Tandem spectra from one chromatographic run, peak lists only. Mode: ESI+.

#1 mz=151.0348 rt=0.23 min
	75.936 127
	82.014 113
	86.993 119
	100.024 437
	105.003 211
	107.960 113
	110.008 164
	115.954 113
	117.970 89
	118.035 140
	118.967 363
	122.019 309
	128.019 1000
	146.030 147

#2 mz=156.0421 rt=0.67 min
	72.937 753
	74.097 95
	90.948 258
	96.938 42
	102.949 37
	113.964 1000
	114.948 38
	114.966 38
	115.964 176
	130.063 72
	131.974 411
	132.959 86
	133.975 46
	156.042 754

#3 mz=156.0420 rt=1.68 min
	72.937 474
	74.097 188
	90.948 229
	96.938 30
	102.948 38
	112.053 30
	113.964 724
	114.965 36
	115.964 109
	130.063 150
	131.974 293
	132.958 45
	140.951 39
	156.042 1000

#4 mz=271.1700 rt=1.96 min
	77.050 65
	124.087 615
	148.087 576
	189.113 322
	212.081 69
	213.115 78
	230.140 133
	254.139 107
	271.167 1000

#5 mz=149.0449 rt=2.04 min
	89.940 195
	93.037 165
	93.070 324
	107.950 210
	121.028 216
	121.065 258
	121.076 178
	122.019 191
	122.071 273
	125.961 184
	130.966 346
	149.045 1000

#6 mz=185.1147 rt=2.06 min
	58.066 82
	61.011 88
	75.026 44
	79.021 96
	84.960 1000
	93.037 62
	95.016 54
	102.970 82
	134.132 44
	143.997 67
	162.008 114
	163.115 276
	168.822 48
	185.115 605

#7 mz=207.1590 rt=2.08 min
	83.060 163
	84.960 1000
	90.994 35
	102.970 54
	107.086 34
	115.964 142
	124.087 156
	125.986 227
	143.997 358
	148.087 231
	149.060 66
	165.114 607
	166.098 169

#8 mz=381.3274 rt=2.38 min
	102.863 31
	129.048 190
	145.042 261
	183.899 35
	381.330 1000

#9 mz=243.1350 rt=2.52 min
	57.070 59
	65.891 43
	71.086 48
	80.885 44
	120.087 40
	236.916 46
	243.136 1000

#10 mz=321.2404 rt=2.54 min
	77.040 31
	95.086 35
	216.816 33
	274.854 162
	281.050 118
	283.031 71
	299.061 1000
	321.242 253

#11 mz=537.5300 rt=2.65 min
	101.017 33
	113.092 34
	167.855 37
	194.808 37
	281.294 280
	282.279 1000
	283.281 68
	299.305 259

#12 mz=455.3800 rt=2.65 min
	71.086 44
	182.118 64
	199.144 381
	200.129 361
	282.279 1000
	283.282 94
	324.134 46

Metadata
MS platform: Q Exactive
Run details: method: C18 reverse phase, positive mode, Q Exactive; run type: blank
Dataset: ONR Primary - Stool
